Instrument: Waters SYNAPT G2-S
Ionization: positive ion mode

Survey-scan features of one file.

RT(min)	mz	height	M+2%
7.19	160.899	4.8e2	-
7.19	445.284	4.6e2	-
7.21	195.079	4.7e2	-
7.21	206.078	4.5e2	-
7.23	394.242	8.5e2	-
7.23	370.178	5.7e2	-
7.23	335.336	5.5e2	-
7.23	353.132	5.4e2	-
7.23	374.138	5.0e2	-
7.23	429.233	4.7e2	-
7.23	203.070	4.0e2	-
7.24	630.270	9.9e2	-
7.24	297.140	8.1e2	-
7.24	308.183	6.9e2	-
7.24	424.196	5.6e2	-
7.24	356.111	5.4e2	-
7.24	142.085	4.8e2	-
7.24	424.356	4.7e2	-
7.24	242.116	4.7e2	-
7.24	433.154	4.4e2	-
7.24	262.105	4.3e2	-
7.24	472.444	4.1e2	-
7.26	252.121	8.4e2	-
7.26	362.121	7.3e2	-
7.26	262.075	6.2e2	-
7.26	557.218	5.0e2	-
7.26	310.196	4.3e2	-
7.29	307.056	6.1e2	-
7.29	183.082	5.2e2	-
7.29	766.633	4.7e2	-
7.29	113.058	4.2e2	-
7.31	356.064	5.5e2	-
7.31	550.244	5.4e2	-
7.31	175.039	4.6e2	-
7.31	195.120	4.5e2	-
7.31	198.109	4.5e2	-
7.31	114.090	4.0e2	-
7.32	486.112	7.6e2	-
7.32	247.096	7.2e2	-
7.32	556.234	5.8e2	-
7.32	398.121	5.7e2	-
7.32	169.083	5.3e2	-
7.32	688.509	5.0e2	-
7.32	240.060	4.5e2	-
7.32	746.548	4.2e2	-
7.32	779.142	4.1e2	-
7.34	416.148	1.0e3	-
7.34	600.458	7.8e2	-
7.34	413.259	6.4e2	-
7.34	433.172	6.0e2	-
7.34	332.089	5.1e2	-
7.34	570.588	4.9e2	-
7.34	193.050	4.8e2	-
7.34	418.147	4.8e2	-
7.34	380.167	4.1e2	-
7.36	286.106	8.0e2	-
7.36	329.041	5.4e2	-
7.36	122.058	5.2e2	-
7.36	493.223	5.1e2	-
7.36	368.176	4.8e2	-
7.36	739.614	4.6e2	-
7.36	246.075	4.4e2	-
7.38	648.281	6.6e2	-
7.38	464.224	6.2e2	-
7.38	263.096	6.0e2	-
7.38	333.072	5.3e2	-
7.38	285.213	4.2e2	-
7.39	236.087	8.8e2	-
7.39	253.113	8.8e2	-
7.39	701.306	7.8e2	-
7.39	328.153	7.8e2	-
7.39	277.114	7.7e2	-
7.39	365.103	6.4e2	-
7.39	384.214	6.0e2	-
7.39	251.098	4.9e2	-
7.39	345.072	4.8e2	-
7.39	436.229	4.7e2	-
7.39	453.201	4.7e2	-
7.39	204.099	4.6e2	-
7.41	409.177	8.8e2	-
7.41	516.533	7.7e2	-
7.41	405.205	6.7e2	-
7.41	404.147	5.1e2	-
7.41	190.105	5.1e2	-
7.41	348.179	4.5e2	-
7.41	294.143	4.4e2	-
7.41	371.222	4.2e2	-
7.43	559.234	9.5e2	-
7.43	305.111	8.7e2	-
7.43	374.121	6.7e2	-
7.43	405.092	5.6e2	-
7.43	334.064	5.4e2	-
7.43	423.157	4.8e2	-
7.43	181.083	4.7e2	-
7.44	253.115	9.5e2	-
7.44	387.086	7.0e2	-
7.44	363.152	6.5e2	-
7.44	390.163	6.0e2	-
7.44	243.130	5.8e2	-
7.44	349.324	5.5e2	-
7.44	238.105	5.0e2	-
7.44	137.057	4.7e2	-
7.46	347.070	6.4e2	-
7.46	416.128	6.1e2	-
7.46	167.034	4.5e2	-
7.46	306.056	4.4e2	-
7.46	300.122	4.1e2	-
7.48	251.037	7.7e2	-
7.48	311.130	5.6e2	-
7.48	614.474	5.3e2	-
7.48	360.140	4.3e2	-
7.48	229.086	4.2e2	-
7.50	439.166	1.0e3	-
7.50	139.073	6.0e2	-
7.50	245.080	5.0e2	-
7.50	240.229	4.5e2	-
7.51	311.165	1.0e3	-
7.51	313.067	1.0e3	-
7.51	345.110	8.1e2	-
7.51	669.346	6.7e2	-
7.51	429.234	4.8e2	-
7.53	269.299	8.5e2	-
7.53	336.215	6.7e2	-
7.53	507.272	5.6e2	-
7.53	407.183	4.8e2	-
7.53	266.137	4.6e2	-
7.53	418.165	4.0e2	-
7.56	280.114	1.0e3	-
7.56	292.117	6.5e2	-
7.56	533.336	6.0e2	-
7.56	739.617	5.6e2	-
7.56	358.092	4.6e2	-
7.56	368.177	4.2e2	-
7.58	361.116	1.1e3	-
7.58	577.245	9.8e2	-
7.58	353.212	9.0e2	-
7.58	394.237	7.6e2	-
7.58	319.075	7.3e2	-
7.58	475.126	6.3e2	-
7.58	366.189	6.1e2	-
7.58	247.059	6.0e2	-
7.58	612.167	6.0e2	-
7.58	670.261	5.9e2	-
7.58	432.102	5.8e2	-
7.58	126.075	4.9e2	-
7.58	615.393	4.8e2	-
7.58	262.108	4.7e2	-
7.58	196.076	4.6e2	-
7.58	445.285	4.4e2	-
7.58	184.094	4.1e2	-
7.59	322.163	1.1e3	-
7.59	570.449	7.2e2	-
7.59	294.139	6.1e2	-
7.59	327.081	5.3e2	-
7.59	348.065	4.7e2	-
7.59	398.120	4.4e2	-
7.61	227.001	9.5e2	-
7.61	431.157	9.4e2	-
7.61	335.135	8.7e2	-
7.61	347.128	7.8e2	-
7.61	306.302	6.3e2	-
7.61	331.116	5.4e2	-
7.61	183.082	5.0e2	-
7.61	189.055	4.3e2	-
7.61	195.079	4.1e2	-
7.63	399.102	9.8e2	-
7.63	394.242	8.2e2	-
7.63	340.154	5.2e2	-
7.63	264.080	5.2e2	-
7.63	313.103	5.1e2	-
7.63	353.134	4.9e2	-
7.63	374.068	4.3e2	-
7.63	422.465	4.0e2	-
7.64	371.108	9.5e2	-
7.64	400.077	7.3e2	-
7.64	433.175	6.9e2	-
7.64	319.057	6.1e2	-
7.64	221.086	5.9e2	-
7.64	387.080	5.8e2	-
7.64	385.287	5.6e2	-
7.64	333.093	5.5e2	-
7.64	304.114	5.0e2	-
7.64	327.196	4.6e2	-
7.64	311.127	4.5e2	-
7.64	230.136	4.3e2	-
7.66	387.093	1.1e3	-
7.66	388.122	1.1e3	-
7.66	325.144	7.4e2	-
7.66	296.128	6.5e2	-
7.66	362.120	6.4e2	-
7.66	205.050	6.4e2	-
7.66	307.126	5.6e2	-
7.66	358.126	4.9e2	-
7.66	242.281	4.5e2	-
7.68	316.116	7.7e2	-
7.68	279.100	7.0e2	-
7.68	288.123	4.8e2	-
7.68	402.220	4.5e2	-
7.68	348.178	4.3e2	-
7.68	198.109	4.0e2	-
